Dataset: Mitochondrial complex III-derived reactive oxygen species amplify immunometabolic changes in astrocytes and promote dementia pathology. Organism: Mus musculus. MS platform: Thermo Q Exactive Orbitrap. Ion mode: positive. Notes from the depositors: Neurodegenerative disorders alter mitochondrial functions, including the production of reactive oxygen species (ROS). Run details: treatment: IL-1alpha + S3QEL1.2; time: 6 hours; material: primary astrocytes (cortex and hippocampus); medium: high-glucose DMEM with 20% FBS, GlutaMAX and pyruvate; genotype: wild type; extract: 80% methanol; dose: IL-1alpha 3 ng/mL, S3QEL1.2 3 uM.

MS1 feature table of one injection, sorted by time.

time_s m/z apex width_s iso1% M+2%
744 447.067 4.0e5 14 13 -
744 233.059 2.6e5 13 - -
744 193.032 1.7e5 14 - -
744 252.053 5.8e4 14 - -
744 175.006 5.3e4 11 - -
744 196.037 4.9e4 28 - -
744 713.752 3.7e4 23 - -
744 222.957 3.5e4 23 - -
745 399.904 2.8e5 25 - -
745 124.039 2.7e5 422 - -
745 573.820 2.7e5 32 12 -
745 556.793 2.4e5 29 11 -
745 100.021 2.0e5 14 - -
745 636.758 1.2e5 22 - -
745 417.927 9.2e4 28 - -
745 141.014 8.0e4 18 - -
745 318.883 6.8e4 27 - -
745 320.934 5.7e4 25 - -
745 316.906 5.4e4 22 - -
745 102.037 4.6e4 13 - -
745 147.026 4.0e4 12 - -
745 302.923 3.7e4 24 - -
745 301.984 3.2e4 16 - -
747 191.066 4.0e5 21 - -
747 653.786 3.1e5 24 - -
747 155.010 2.4e5 23 - -
747 476.827 1.8e5 32 - -
747 395.877 1.6e5 25 - -
747 150.040 1.4e5 18 - -
747 637.826 1.0e5 32 - -
747 811.729 5.0e4 30 - -
747 338.890 4.7e4 29 - -
747 634.782 4.7e4 30 - -
747 402.904 4.1e4 27 - -
747 164.143 3.5e4 136 - -
747 655.787 3.2e4 11 - -
748 82.048 5.2e4 93 - -
748 172.037 4.7e4 21 - -
748 498.877 3.4e4 32 - -
749 300.084 7.2e4 21 - -
749 616.759 4.6e4 27 - -
749 794.702 4.5e4 24 - -
749 170.012 4.4e4 7 - -
749 254.042 3.1e4 15 - -
750 658.741 1.8e5 38 - -
750 396.860 9.3e4 33 - -
750 213.016 9.1e4 22 - -
750 619.803 4.8e4 30 - -
751 205.118 4.8e4 11 - -
753 422.882 5.0e4 40 - -
753 205.155 3.6e4 16 - -
753 416.831 3.5e4 29 - -
753 718.707 3.2e4 33 - -
754 531.864 1.2e5 43 - -
754 493.853 7.7e4 42 - -
754 200.032 7.5e4 15 - -
754 124.076 3.9e4 356 - -
754 138.091 3.4e4 49 - -
755 242.642 1.2e5 17 23 -
755 140.034 4.1e4 111 - -
756 178.122 3.4e4 73 - -
758 260.053 2.3e5 15 - -
758 145.049 1.7e5 16 - -
758 220.081 6.5e4 17 - -
758 284.052 4.8e4 13 - -
758 126.022 4.7e4 58 - -
759 109.028 6.8e4 15 - -
759 207.005 5.7e4 14 - -
759 441.110 5.6e4 15 - -
759 629.840 4.4e4 42 - -
759 224.032 4.3e4 13 - -
759 382.959 3.8e4 17 - -
759 263.052 3.8e4 11 - -
759 790.559 3.6e4 37 - -
759 202.071 3.3e4 21 - -
760 278.063 1.3e5 21 - -
760 190.071 9.7e4 49 - -
760 218.943 7.3e4 44 - -
760 120.056 4.1e4 249 - -
760 225.016 3.9e4 18 - -
760 154.050 3.6e4 85 - -
761 210.133 4.1e4 94 - -
761 480.936 3.9e4 20 - -
762 175.144 3.8e5 20 9 -
762 562.154 1.3e5 15 21 -
765 324.128 2.1e5 12 16 -
765 993.907 1.1e5 35 - -
765 994.107 9.0e4 22 - -
765 642.781 6.8e4 40 - -
765 993.104 5.2e4 36 - -
765 333.086 4.1e4 98 - -
766 313.111 1.4e5 14 - -
766 454.816 8.8e4 44 - -
766 706.982 6.0e4 11 - -
766 323.078 5.1e4 33 - -
766 118.082 5.0e4 20 - -
766 709.791 3.7e4 20 - -
766 284.011 3.3e4 106 - -
766 181.014 3.2e4 43 - -
767 261.037 3.4e5 19 9 -
767 145.097 5.9e4 31 - -
767 557.860 5.8e4 27 - -
767 414.896 5.1e4 43 - -
769 993.506 1.8e5 33 - -
769 578.775 1.2e5 44 - -
769 290.146 5.7e4 15 - -
769 262.139 5.7e4 15 - -
770 283.019 1.8e5 21 - -
770 993.706 1.5e5 28 - -
770 654.768 8.9e4 42 - -
770 265.056 7.9e4 20 - -
770 498.809 6.9e4 27 - -
770 680.722 4.6e4 28 - -
770 539.837 4.4e4 44 - -
770 560.949 3.5e4 17 - -
771 540.833 1.7e5 45 - -
771 993.305 1.2e5 33 - -
771 437.133 8.2e4 15 - -
771 219.005 5.7e4 12 - -
771 161.993 4.3e4 42 - -
772 273.037 3.9e5 17 7 -
772 367.134 6.2e4 19 - -
772 290.063 4.9e4 15 - -
772 476.798 4.2e4 22 - -
772 482.806 3.8e4 19 - -
774 460.824 2.9e5 25 - -
774 536.820 5.6e4 21 - -
774 276.155 3.5e4 12 - -
775 416.872 2.4e5 36 - -
775 380.112 9.3e4 14 - -
775 338.901 8.3e4 22 - -
775 158.922 7.0e4 22 - -
775 237.016 4.9e4 12 - -
775 308.076 4.2e4 32 - -
776 142.948 4.4e5 21 - -
776 240.925 2.1e5 21 - -
776 313.029 1.5e5 12 - -
776 183.975 1.5e5 21 - -
776 291.047 1.2e5 15 - -
776 676.752 4.7e4 20 - -
776 410.122 4.3e4 16 - -
777 358.876 2.4e5 26 - -
777 436.866 9.2e4 22 - -
777 562.815 5.9e4 20 - -
777 379.916 4.2e4 25 - -
777 558.802 3.8e4 21 - -
777 460.867 3.4e4 27 - -
777 436.879 3.3e4 20 - -
777 89.107 3.3e4 47 - -
779 503.891 1.1e5 10 - -
779 330.073 1.1e5 19 - -
779 449.077 1.0e5 10 - -
779 262.907 1.0e5 17 - -
779 292.102 8.6e4 12 - -
779 525.874 6.4e4 10 - -
779 303.047 5.4e4 30 - -
779 234.077 4.9e4 20 - -
779 423.925 4.2e4 11 - -
779 360.883 3.2e4 15 - -
780 207.998 3.9e5 10 - -
780 88.039 1.4e5 12 - -
780 380.858 6.3e4 16 - -
780 166.107 5.9e4 163 - -
780 229.980 5.1e4 7 - -
780 118.082 5.0e4 28 - -
780 126.066 4.9e4 276 - -
780 455.090 3.6e4 10 - -
781 220.009 3.2e4 9 - -
782 419.177 1.3e5 15 21 -
784 198.027 3.1e5 12 - -
784 296.097 6.5e4 14 - -
784 551.968 5.2e4 11 - -
785 693.011 1.0e5 11 - -
785 567.969 7.0e4 15 - -
785 842.905 4.3e4 11 - -
785 669.917 4.0e4 12 - -
786 258.110 3.9e5 38 - -
786 823.902 1.4e5 18 25 -
786 747.907 1.3e5 33 34 23
786 545.958 6.8e4 28 - -
786 647.935 4.7e4 15 - -
787 921.879 5.0e4 15 - -
787 195.088 4.9e4 54 - -
787 943.861 4.7e4 23 - -
787 733.556 4.5e4 30 - -
787 703.956 4.4e4 17 - -
787 170.092 3.7e4 83 - -
788 605.979 2.2e5 18 - -
788 353.119 9.5e4 11 - -
788 814.686 6.7e4 26 - -
788 828.089 4.0e4 54 - -
788 663.993 3.2e4 9 - -
788 213.094 3.1e4 26 - -
790 735.572 1.1e5 31 30 -
790 709.790 6.8e4 13 - -
790 828.255 5.0e4 10 - -
790 763.597 3.4e4 16 - -
791 301.152 1.7e5 13 - -
791 732.553 1.0e5 25 - -
791 709.934 7.9e4 15 - -
